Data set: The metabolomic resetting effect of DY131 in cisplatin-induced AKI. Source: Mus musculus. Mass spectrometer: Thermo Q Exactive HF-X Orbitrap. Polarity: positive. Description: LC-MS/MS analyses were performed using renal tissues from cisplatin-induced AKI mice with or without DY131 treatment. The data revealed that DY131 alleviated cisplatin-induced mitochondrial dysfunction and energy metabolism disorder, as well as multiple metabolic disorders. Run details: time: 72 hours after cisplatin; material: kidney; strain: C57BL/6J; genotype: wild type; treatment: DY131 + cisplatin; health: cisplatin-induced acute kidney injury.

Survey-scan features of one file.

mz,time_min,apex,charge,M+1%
199.0,6.62,5.6e5,-,-
146.1,6.64,2.2e7,-,-
106.0,6.64,1.6e6,1,4
176.1,6.67,5.2e6,1,7
133.1,6.67,3.2e6,-,-
304.2,6.71,1.1e8,1,15
170.1,6.71,2.3e6,-,-
371.1,6.73,6.5e5,-,-
160.1,6.74,1.2e8,1,8
258.1,6.77,3.1e8,1,9
515.2,6.77,2.3e7,1,18
104.1,6.77,1.1e7,1,4
772.3,6.77,1.2e6,-,-
125.0,6.77,1.0e6,-,-
166.0,6.77,4.5e5,-,-
184.1,6.79,3.8e6,-,-
794.3,6.79,1.0e6,1,25
283.0,6.79,6.2e5,-,-
553.2,6.79,6.0e5,-,-
483.2,6.79,4.5e5,-,-
280.1,6.80,7.7e6,1,8
226.1,6.80,5.7e6,1,6
537.2,6.80,3.6e6,1,15
276.1,6.80,1.2e6,-,-
336.1,6.80,7.0e5,-,-
221.0,6.80,4.8e5,-,-
296.1,6.82,2.1e6,-,-
195.1,6.82,7.7e5,-,-
290.2,6.82,7.4e5,-,-
302.2,6.83,1.7e6,-,-
189.1,6.83,1.0e6,1,20
147.1,6.85,3.4e6,-,-
203.1,6.85,2.0e6,-,-
244.1,6.85,1.4e6,-,-
248.1,6.88,4.1e6,1,11
176.1,6.88,1.6e6,-,-
159.1,6.88,9.9e5,-,-
132.1,6.88,8.5e5,-,-
216.1,6.90,1.9e7,1,5
255.1,6.90,2.0e6,-,-
332.2,6.90,1.4e6,-,-
238.0,6.90,1.1e6,-,-
198.1,6.90,7.8e5,-,-
431.1,6.90,6.0e5,1,15
320.2,6.90,4.5e5,-,-
186.1,6.93,5.9e5,-,-
290.2,6.94,1.2e7,1,14
124.1,6.94,2.7e6,-,-
148.1,6.97,1.2e8,1,6
130.0,6.97,2.4e7,1,4
84.0,6.97,1.4e7,1,4
102.1,6.97,6.6e6,1,3
170.1,6.99,1.7e7,1,14
786.2,6.99,1.2e6,1,40
154.1,6.99,1.1e6,-,-
262.1,7.02,2.8e6,1,12
276.1,7.03,1.5e7,1,11
175.1,7.03,1.3e6,-,-
174.1,7.06,8.5e5,-,-
334.2,7.08,6.0e6,1,14
156.1,7.11,9.0e6,1,6
134.0,7.11,3.3e6,1,3
110.1,7.11,2.1e6,-,-
176.1,7.11,1.1e6,1,5
247.1,7.11,9.5e5,1,7
242.1,7.16,5.7e6,1,7
219.1,7.16,4.0e5,-,-
162.1,7.17,2.9e6,1,6
144.1,7.17,6.7e5,-,-
222.1,7.17,5.0e5,-,-
306.2,7.19,1.5e7,1,13
320.2,7.19,4.2e5,-,-
241.1,7.24,5.7e5,-,-
350.2,7.25,6.7e5,-,-
200.0,7.25,4.8e5,-,-
245.1,7.27,7.3e5,1,19
213.1,7.27,5.1e5,1,12
350.2,7.28,5.9e6,1,16
261.1,7.28,3.1e6,1,10
205.1,7.38,6.8e6,1,7
229.1,7.39,1.7e6,1,7
347.2,7.39,4.8e5,-,-
560.1,7.41,6.2e5,1,18
128.1,7.42,5.1e5,-,-
310.2,7.49,4.5e5,1,16
348.1,7.50,4.3e6,1,10
347.2,7.52,9.9e5,-,-
276.1,7.54,2.8e6,1,10
241.0,7.55,3.9e6,1,5
332.1,7.55,1.0e6,-,-
204.1,7.57,2.9e6,-,-
173.0,7.57,2.5e6,-,-
138.1,7.57,1.8e6,1,5
186.1,7.57,1.4e6,1,9
99.0,7.57,1.3e6,-,-
140.0,7.57,9.4e5,-,-
608.1,7.57,7.9e5,1,22
144.1,7.57,6.1e5,-,-
333.2,7.57,4.9e5,1,14
261.1,7.60,6.6e5,-,-
664.1,7.61,4.6e5,1,28
247.1,7.72,4.4e6,1,10
136.1,7.72,1.9e6,-,-
489.1,7.74,1.6e6,1,15
345.1,7.74,7.6e5,1,11
180.1,7.74,5.3e5,-,-
204.1,7.77,5.7e5,-,-
137.0,7.80,1.6e6,-,-
358.1,7.80,1.0e6,1,16
349.1,7.80,9.8e5,-,-
586.2,7.82,7.6e5,1,24
237.1,7.85,6.3e5,1,9
284.1,7.88,7.2e5,1,8
112.1,7.96,5.5e5,-,-
192.0,7.96,4.9e5,1,6
324.1,7.98,4.6e5,1,10
242.0,7.99,4.2e5,-,-
234.1,8.02,1.6e6,1,10
277.1,8.05,9.6e5,1,11
137.0,8.05,7.3e5,-,-
248.1,8.05,4.1e5,1,17
142.0,8.07,1.3e7,1,2
283.0,8.07,8.6e5,-,-
327.1,8.07,3.9e5,1,7
305.1,8.12,9.0e5,1,11
223.1,8.12,6.3e5,1,10
247.1,8.23,3.7e6,1,11
272.1,8.23,4.1e5,-,-
86.1,8.27,5.0e5,-,-
258.1,8.27,4.7e5,-,-
184.1,8.29,1.2e8,1,5
262.0,8.29,4.0e6,1,4
367.1,8.29,2.2e6,1,9
125.0,8.29,7.4e5,-,-
206.1,8.29,7.0e5,1,6
286.1,8.30,4.8e5,-,-
338.1,8.33,5.0e5,-,-
234.1,8.49,7.2e5,1,9
203.1,8.52,2.2e6,1,8
345.1,8.52,4.6e5,1,10
242.6,8.78,2.0e6,1,4
243.1,8.78,4.9e5,-,-
175.1,8.82,1.4e7,1,6
170.1,8.84,3.2e6,-,-
169.1,8.92,4.0e5,-,-
147.1,8.97,2.5e6,-,-
130.1,8.97,1.0e6,1,6
84.1,8.97,4.1e5,-,-
189.2,9.01,3.5e6,1,9
260.2,9.03,4.3e5,1,15
161.1,9.11,4.5e5,-,-
246.2,9.14,6.6e6,1,10
357.2,9.20,4.1e5,1,20
184.1,9.57,6.7e5,-,-
206.2,9.57,4.2e5,-,-
122.1,9.91,9.2e5,-,-
226.2,9.94,7.9e5,1,12
208.2,9.96,4.9e5,1,23
169.1,9.97,6.0e5,-,-
87.1,11.12,4.9e5,-,-
